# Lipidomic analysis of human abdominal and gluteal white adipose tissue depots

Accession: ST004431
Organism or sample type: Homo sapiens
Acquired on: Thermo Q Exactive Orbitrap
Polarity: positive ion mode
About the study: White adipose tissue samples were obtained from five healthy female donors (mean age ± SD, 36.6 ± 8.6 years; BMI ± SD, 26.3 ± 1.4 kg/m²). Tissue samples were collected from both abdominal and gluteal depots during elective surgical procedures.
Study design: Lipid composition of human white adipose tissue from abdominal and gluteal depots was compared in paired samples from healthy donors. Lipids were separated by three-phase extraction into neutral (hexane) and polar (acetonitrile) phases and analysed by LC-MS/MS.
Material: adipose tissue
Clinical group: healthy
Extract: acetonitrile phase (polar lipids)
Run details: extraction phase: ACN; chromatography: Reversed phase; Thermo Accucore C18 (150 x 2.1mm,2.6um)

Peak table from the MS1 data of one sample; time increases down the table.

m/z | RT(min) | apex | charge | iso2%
390.3226 | 28.74 | 6.4e4 | - | -
356.3894 | 28.74 | 6.3e4 | - | -
336.2388 | 28.74 | 5.9e4 | - | -
904.7633 | 28.74 | 5.4e4 | - | -
371.8854 | 28.78 | 6.7e4 | - | -
518.3706 | 28.78 | 6.0e4 | - | -
699.5978 | 28.78 | 5.5e4 | - | -
628.4996 | 28.82 | 1.1e5 | - | -
265.2169 | 28.87 | 1.2e5 | - | -
618.3500 | 28.91 | 2.3e5 | - | -
252.9978 | 28.91 | 1.9e5 | - | -
711.8227 | 28.91 | 5.4e4 | - | -
696.5789 | 28.91 | 5.3e4 | - | -
894.8112 | 28.96 | 6.9e4 | - | -
284.9619 | 29.00 | 3.2e5 | - | -
251.0008 | 29.00 | 2.6e5 | - | -
376.2703 | 29.00 | 1.3e5 | - | -
288.9559 | 29.00 | 9.8e4 | - | -
432.3330 | 29.05 | 8.2e4 | - | -
473.3255 | 29.05 | 5.9e4 | - | -
684.6139 | 29.05 | 5.6e4 | - | -
863.7546 | 29.05 | 5.0e4 | - | -
566.5717 | 29.05 | 4.7e4 | - | -
308.2802 | 29.09 | 1.2e5 | - | -
268.1995 | 29.09 | 1.0e5 | - | -
646.3813 | 29.13 | 3.0e5 | - | -
341.0943 | 29.13 | 7.0e4 | - | -
660.2918 | 29.13 | 5.9e4 | - | -
879.8218 | 29.13 | 5.8e4 | - | -
296.2309 | 29.13 | 5.4e4 | - | -
313.1627 | 29.13 | 5.0e4 | - | -
637.3067 | 29.18 | 1.8e5 | - | -
289.2744 | 29.18 | 1.2e5 | - | -
267.1210 | 29.18 | 6.0e4 | - | -
280.2358 | 29.18 | 5.2e4 | - | -
907.7816 | 29.22 | 5.5e4 | - | -
351.2530 | 29.22 | 5.4e4 | - | -
464.8955 | 29.22 | 5.3e4 | - | -
349.2367 | 29.22 | 4.5e4 | - | -
408.9177 | 29.27 | 5.7e4 | - | -
874.7881 | 29.27 | 5.3e4 | - | -
313.3665 | 29.31 | 1.4e5 | - | -
460.2937 | 29.31 | 6.4e4 | - | -
261.1491 | 29.31 | 6.2e4 | - | -
774.2744 | 29.31 | 5.9e4 | - | -
312.2536 | 29.31 | 5.9e4 | - | -
332.9999 | 29.31 | 5.4e4 | - | -
300.2175 | 29.35 | 5.9e4 | - | -
267.2324 | 29.35 | 5.1e4 | - | -
325.2930 | 29.40 | 6.0e4 | - | -
633.8076 | 29.44 | 6.9e4 | - | -
281.2118 | 29.44 | 5.4e4 | - | -
317.3057 | 29.44 | 4.9e4 | - | -
267.1725 | 29.49 | 1.5e5 | - | -
558.5108 | 29.49 | 6.3e4 | - | -
319.2849 | 29.53 | 1.1e5 | - | -
563.8229 | 29.53 | 1.1e5 | - | -
586.8720 | 29.53 | 4.8e4 | - | -
410.8573 | 29.58 | 5.1e5 | - | -
437.8763 | 29.58 | 3.1e5 | - | -
536.8038 | 29.58 | 1.2e5 | - | -
577.5203 | 29.58 | 7.2e4 | - | -
908.7920 | 29.58 | 6.7e4 | - | -
504.3214 | 29.58 | 6.3e4 | - | -
353.9017 | 29.58 | 5.9e4 | - | -
336.2387 | 29.58 | 5.4e4 | - | -
446.3485 | 29.58 | 5.0e4 | - | -
674.7758 | 29.62 | 1.0e5 | - | -
337.2166 | 29.62 | 8.5e4 | - | -
325.2005 | 29.62 | 7.0e4 | - | -
675.4161 | 29.62 | 6.8e4 | - | -
325.2375 | 29.62 | 6.7e4 | - | -
627.2375 | 29.62 | 6.5e4 | - | -
699.5977 | 29.62 | 5.4e4 | - | -
593.5998 | 29.62 | 5.0e4 | - | -
369.8886 | 29.66 | 1.9e5 | - | -
876.7378 | 29.66 | 6.5e4 | - | -
269.1369 | 29.66 | 6.5e4 | - | -
263.1648 | 29.66 | 6.4e4 | - | -
344.2996 | 29.66 | 5.0e4 | - | -
532.9001 | 29.71 | 5.9e4 | - | -
356.2894 | 29.71 | 5.9e4 | - | -
395.2782 | 29.71 | 5.5e4 | - | -
430.2658 | 29.71 | 4.9e4 | - | -
551.5046 | 29.75 | 1.2e5 | - | -
684.4910 | 29.75 | 7.2e4 | - | -
295.2126 | 29.75 | 7.2e4 | - | -
303.2901 | 29.75 | 6.8e4 | - | -
683.6030 | 29.80 | 6.3e4 | - | -
481.2849 | 29.80 | 6.3e4 | - | -
283.1527 | 29.80 | 5.8e4 | - | -
287.2224 | 29.84 | 1.2e5 | - | -
311.1274 | 29.84 | 5.8e4 | - | -
402.3587 | 29.84 | 5.4e4 | - | -
631.8104 | 29.88 | 1.0e5 | - | -
279.1806 | 29.93 | 9.2e4 | - | -
286.9078 | 29.93 | 7.7e4 | - | -
270.3161 | 29.93 | 6.5e4 | - | -
298.2462 | 29.93 | 5.9e4 | - | -
427.2463 | 29.93 | 5.7e4 | - | -
541.4518 | 29.97 | 8.3e4 | - | -
391.3418 | 29.97 | 6.2e4 | - | -
350.0642 | 29.97 | 5.0e4 | - | -
317.3056 | 30.02 | 6.7e4 | - | -
518.3702 | 30.02 | 6.0e4 | - | -
261.0774 | 30.06 | 1.8e5 | - | -
504.3211 | 30.06 | 5.9e4 | - | -
660.2925 | 30.06 | 5.9e4 | - | -
356.3892 | 30.06 | 5.6e4 | - | -
627.2379 | 30.06 | 5.5e4 | - | -
275.2588 | 30.11 | 1.6e5 | - | -
293.1736 | 30.11 | 9.7e4 | - | -
257.1001 | 30.11 | 9.0e4 | - | -
908.7918 | 30.11 | 5.8e4 | - | -
568.8947 | 30.11 | 5.2e4 | - | -
866.7812 | 30.15 | 1.8e5 | - | -
865.7700 | 30.15 | 1.5e5 | - | -
475.4161 | 30.15 | 5.5e4 | - | -
413.2385 | 30.15 | 5.0e4 | - | -
836.7349 | 30.19 | 1.2e5 | - | -
893.8009 | 30.19 | 1.0e5 | - | -
699.7978 | 30.19 | 8.6e4 | - | -
614.9036 | 30.19 | 7.2e4 | - | -
457.2754 | 30.19 | 6.3e4 | - | -
481.2851 | 30.19 | 5.5e4 | - | -
414.8507 | 30.19 | 5.5e4 | - | -
409.2578 | 30.19 | 5.3e4 | - | -
409.3732 | 30.19 | 5.3e4 | - | -
329.3616 | 30.24 | 6.6e4 | - | -
283.1530 | 30.24 | 6.0e4 | - | -
585.4778 | 30.24 | 5.5e4 | - | -
537.3967 | 30.24 | 5.3e4 | - | -
256.2641 | 30.28 | 1.7e5 | - | -
307.1906 | 30.28 | 6.6e4 | - | -
905.7603 | 30.28 | 6.1e4 | - | -
267.1209 | 30.28 | 5.6e4 | - | -
430.2657 | 30.28 | 4.8e4 | - | -
658.5116 | 30.33 | 1.8e5 | - | -
565.8200 | 30.33 | 7.6e4 | - | -
643.8365 | 30.33 | 7.3e4 | - | -
837.7372 | 30.33 | 7.1e4 | - | -
516.3918 | 30.33 | 6.5e4 | - | -
326.3425 | 30.33 | 5.5e4 | - | -
478.8450 | 30.37 | 4.1e5 | - | -
344.8664 | 30.37 | 1.7e5 | - | -
255.2325 | 30.37 | 1.4e5 | - | -
401.2184 | 30.37 | 1.3e5 | - | -
270.2798 | 30.37 | 1.3e5 | - | -
546.9160 | 30.37 | 7.6e4 | - | -
699.5977 | 30.37 | 5.8e4 | - | -
488.3595 | 30.42 | 8.0e4 | - | -
306.2433 | 30.42 | 6.5e4 | - | -
255.1961 | 30.42 | 6.3e4 | - | -
412.8542 | 30.46 | 3.4e5 | - | -
672.5269 | 30.46 | 8.2e4 | - | -
701.7951 | 30.46 | 5.5e4 | - | -
284.9107 | 30.55 | 2.0e5 | - | -
657.5874 | 30.55 | 6.0e4 | - | -
350.9879 | 30.59 | 2.1e5 | - | -
553.4609 | 30.59 | 1.6e5 | - | -
260.9495 | 30.59 | 7.7e4 | - | -
335.2566 | 30.64 | 7.1e4 | - | -
326.3425 | 30.64 | 6.4e4 | - | -
559.5178 | 30.64 | 5.6e4 | - | -
265.1423 | 30.64 | 4.9e4 | - | -
394.3025 | 30.68 | 2.3e5 | - | -
251.1632 | 30.68 | 1.0e5 | - | -
550.2191 | 30.68 | 9.5e4 | - | -
478.9284 | 30.68 | 8.2e4 | - | -
660.2921 | 30.68 | 7.8e4 | - | -
586.8721 | 30.68 | 6.2e4 | - | -
329.1602 | 30.68 | 6.2e4 | - | -
315.1789 | 30.68 | 5.7e4 | - | -
331.0028 | 30.72 | 4.1e5 | - | -
415.2736 | 30.72 | 3.5e5 | - | -
615.4873 | 30.72 | 9.5e4 | - | -
370.2957 | 30.72 | 7.3e4 | - | -
300.2176 | 30.72 | 5.2e4 | - | -
342.8694 | 30.77 | 2.5e5 | - | -
265.1805 | 30.77 | 1.2e5 | - | -
364.3428 | 30.77 | 1.1e5 | - | -
331.2248 | 30.77 | 5.7e4 | - | -
341.2327 | 30.81 | 6.8e4 | - | -
460.2937 | 30.81 | 5.4e4 | - | -
385.2357 | 30.86 | 1.4e5 | - | -
448.3514 | 30.86 | 8.5e4 | - | -
269.1747 | 30.86 | 6.7e4 | - | -
267.1210 | 30.86 | 6.4e4 | - | -
475.4158 | 30.86 | 6.4e4 | - | -
281.1740 | 30.90 | 1.3e5 | - | -
644.4957 | 30.90 | 1.3e5 | - | -
668.8760 | 30.90 | 6.7e4 | - | -
357.2044 | 30.90 | 5.7e4 | - | -
341.2686 | 30.90 | 5.6e4 | - | -
582.8639 | 30.90 | 5.4e4 | - | -
455.3144 | 30.94 | 1.6e5 | - | -
593.5996 | 30.94 | 6.7e4 | - | -
835.7720 | 30.94 | 6.2e4 | - | -
325.2381 | 30.94 | 5.9e4 | - | -
328.0821 | 30.99 | 2.7e5 | - | -
